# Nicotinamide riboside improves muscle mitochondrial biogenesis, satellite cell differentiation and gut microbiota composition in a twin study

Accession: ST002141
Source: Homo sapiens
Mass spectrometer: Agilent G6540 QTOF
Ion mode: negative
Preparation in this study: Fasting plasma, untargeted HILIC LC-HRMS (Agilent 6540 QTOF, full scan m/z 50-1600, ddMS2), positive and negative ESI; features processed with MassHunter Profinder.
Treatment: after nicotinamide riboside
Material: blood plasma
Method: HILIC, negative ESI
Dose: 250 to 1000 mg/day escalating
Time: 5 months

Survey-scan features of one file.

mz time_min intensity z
338.993 1.19 1.0e3 -
378.991 1.19 9.3e2 -
495.000 1.20 1.1e3 -
534.998 1.20 1.1e3 -
681.005 1.20 9.7e2 -
392.995 1.20 9.3e2 -
398.996 1.20 7.9e2 -
226.992 1.21 1.1e3 -
259.000 1.21 1.0e3 -
643.006 1.21 8.7e2 -
814.994 1.21 8.4e2 -
684.999 1.21 7.9e2 -
530.303 1.22 1.1e3 -
506.993 1.22 9.7e2 -
628.998 1.22 8.8e2 -
497.004 1.22 8.8e2 -
799.006 1.23 8.5e2 -
629.006 1.23 8.2e2 -
304.989 1.23 7.8e2 -
399.005 1.24 9.3e2 -
490.993 1.24 8.8e2 -
714.994 1.24 8.7e2 -
246.983 1.24 7.7e2 -
478.994 1.25 9.0e2 -
1111.693 1.26 1.1e3 -
467.004 1.26 9.7e2 -
653.000 1.26 9.5e2 1
613.005 1.26 8.2e2 -
723.006 1.26 8.2e2 -
554.999 1.27 1.2e3 -
546.999 1.27 1.1e3 -
531.003 1.27 1.1e3 -
513.002 1.27 1.1e3 -
558.331 1.27 9.2e2 -
556.984 1.27 8.2e2 -
487.002 1.27 8.1e2 -
318.989 1.28 1.1e3 -
470.991 1.28 1.1e3 -
621.003 1.28 1.0e3 -
705.004 1.28 8.5e2 -
416.998 1.29 1.2e3 -
396.995 1.29 1.1e3 -
400.997 1.29 1.0e3 -
566.998 1.29 9.8e2 -
619.012 1.29 9.0e2 -
640.995 1.29 8.3e2 -
364.994 1.29 8.2e2 -
414.991 1.30 1.1e3 -
556.313 1.30 1.0e3 -
330.996 1.30 1.0e3 -
753.003 1.30 9.8e2 -
296.995 1.30 9.5e2 -
526.995 1.30 8.3e2 -
688.995 1.30 8.2e2 -
336.987 1.32 1.0e3 -
384.989 1.32 9.4e2 -
370.995 1.32 9.1e2 -
685.004 1.32 8.9e2 -
448.994 1.32 8.9e2 -
554.347 1.32 8.7e2 -
819.012 1.32 8.1e2 -
677.012 1.32 7.7e2 -
719.005 1.33 1.1e3 -
504.308 1.33 1.0e3 -
280.984 1.33 8.7e2 -
410.989 1.33 8.6e2 -
474.990 1.33 8.6e2 -
743.004 1.33 8.5e2 -
771.017 1.33 8.4e2 -
284.994 1.33 7.7e2 -
262.995 1.34 1.1e3 -
678.997 1.34 9.9e2 -
612.999 1.34 9.4e2 -
292.986 1.34 7.9e2 -
488.994 1.35 1.2e3 -
434.997 1.35 1.2e3 -
430.997 1.35 1.1e3 -
453.000 1.35 1.1e3 -
455.004 1.35 1.0e3 -
1555.997 1.35 1.0e3 1
655.002 1.35 9.5e2 -
634.998 1.35 8.7e2 -
278.989 1.35 8.7e2 -
242.989 1.35 8.1e2 -
793.009 1.35 7.8e2 -
312.993 1.36 1.2e3 -
456.994 1.36 1.1e3 -
520.998 1.36 1.1e3 -
736.999 1.36 9.2e2 -
733.003 1.36 9.0e2 -
436.993 1.37 1.1e3 -
338.994 1.37 9.8e2 -
623.000 1.37 9.5e2 -
715.004 1.37 8.8e2 -
238.997 1.37 7.9e2 -
544.998 1.38 8.9e2 -
579.005 1.38 8.2e2 -
596.352 1.39 1.2e3 -
763.008 1.39 9.1e2 -
1103.648 1.39 9.0e2 1
510.998 1.39 8.8e2 -
778.995 1.39 8.0e2 -
844.997 1.40 7.8e2 -
693.006 1.40 7.7e2 -
596.999 1.41 1.1e3 -
467.000 1.42 1.1e3 -
410.996 1.42 1.0e3 -
530.992 1.42 9.9e2 -
399.001 1.42 8.9e2 -
460.997 1.42 8.6e2 -
761.005 1.42 8.0e2 -
350.990 1.43 1.2e3 -
476.992 1.43 1.1e3 -
449.000 1.43 1.1e3 -
382.996 1.43 1.0e3 -
362.997 1.43 9.8e2 -
527.001 1.43 9.3e2 -
494.995 1.43 9.3e2 -
755.001 1.43 8.9e2 -
318.989 1.44 1.2e3 -
274.993 1.44 1.1e3 -
502.997 1.44 1.1e3 -
438.996 1.44 1.1e3 -
484.998 1.44 1.1e3 -
364.996 1.44 1.0e3 -
187.042 1.44 1.0e3 -
622.995 1.44 1.0e3 -
402.995 1.44 9.9e2 -
603.003 1.44 9.6e2 -
671.002 1.44 9.6e2 -
316.991 1.44 9.5e2 -
414.996 1.44 9.0e2 -
588.999 1.44 8.9e2 -
658.997 1.44 8.8e2 -
873.008 1.44 7.9e2 -
396.990 1.45 1.1e3 -
521.001 1.45 1.0e3 -
692.999 1.45 1.0e3 -
664.997 1.45 1.0e3 -
663.001 1.45 9.5e2 -
413.002 1.45 9.5e2 -
367.002 1.45 9.2e2 -
769.006 1.45 8.7e2 -
298.998 1.45 8.6e2 -
642.993 1.45 8.4e2 -
668.998 1.45 8.3e2 -
717.002 1.45 8.1e2 -
777.003 1.45 8.1e2 -
740.999 1.45 8.1e2 -
284.993 1.45 7.8e2 -
226.994 1.46 1.2e3 -
426.990 1.46 1.2e3 -
344.992 1.46 1.1e3 -
556.325 1.46 1.1e3 -
590.996 1.46 1.1e3 -
558.994 1.46 1.1e3 -
452.995 1.46 1.1e3 -
224.997 1.46 1.0e3 -
192.990 1.46 9.7e2 -
480.999 1.46 9.7e2 -
288.995 1.46 9.7e2 -
354.996 1.46 9.7e2 -
568.991 1.46 9.4e2 -
809.000 1.46 8.4e2 -
312.989 1.46 8.0e2 -
881.008 1.46 8.0e2 -
851.014 1.46 7.9e2 -
418.994 1.47 1.2e3 -
344.987 1.47 1.1e3 -
262.995 1.47 1.1e3 -
545.003 1.47 1.0e3 -
352.986 1.47 1.0e3 -
528.999 1.47 1.0e3 -
513.000 1.47 1.0e3 -
679.002 1.47 9.9e2 -
651.000 1.47 9.9e2 -
629.000 1.47 9.6e2 -
695.004 1.47 9.0e2 -
737.004 1.47 8.6e2 -
404.996 1.47 8.4e2 -
304.999 1.47 7.8e2 -
565.000 1.48 1.1e3 -
630.997 1.48 1.1e3 -
542.994 1.48 9.7e2 -
348.992 1.48 9.3e2 -
342.991 1.48 8.9e2 -
492.994 1.48 8.5e2 -
380.989 1.48 8.1e2 -
875.001 1.48 7.8e2 -
578.997 1.49 1.2e3 -
373.002 1.49 1.2e3 -
486.999 1.49 1.1e3 -
537.004 1.49 1.0e3 -
292.987 1.49 9.7e2 -
366.995 1.49 9.3e2 -
576.999 1.49 9.3e2 -
360.991 1.49 9.1e2 -
479.000 1.49 8.9e2 -
735.002 1.49 8.5e2 -
797.003 1.49 8.3e2 -
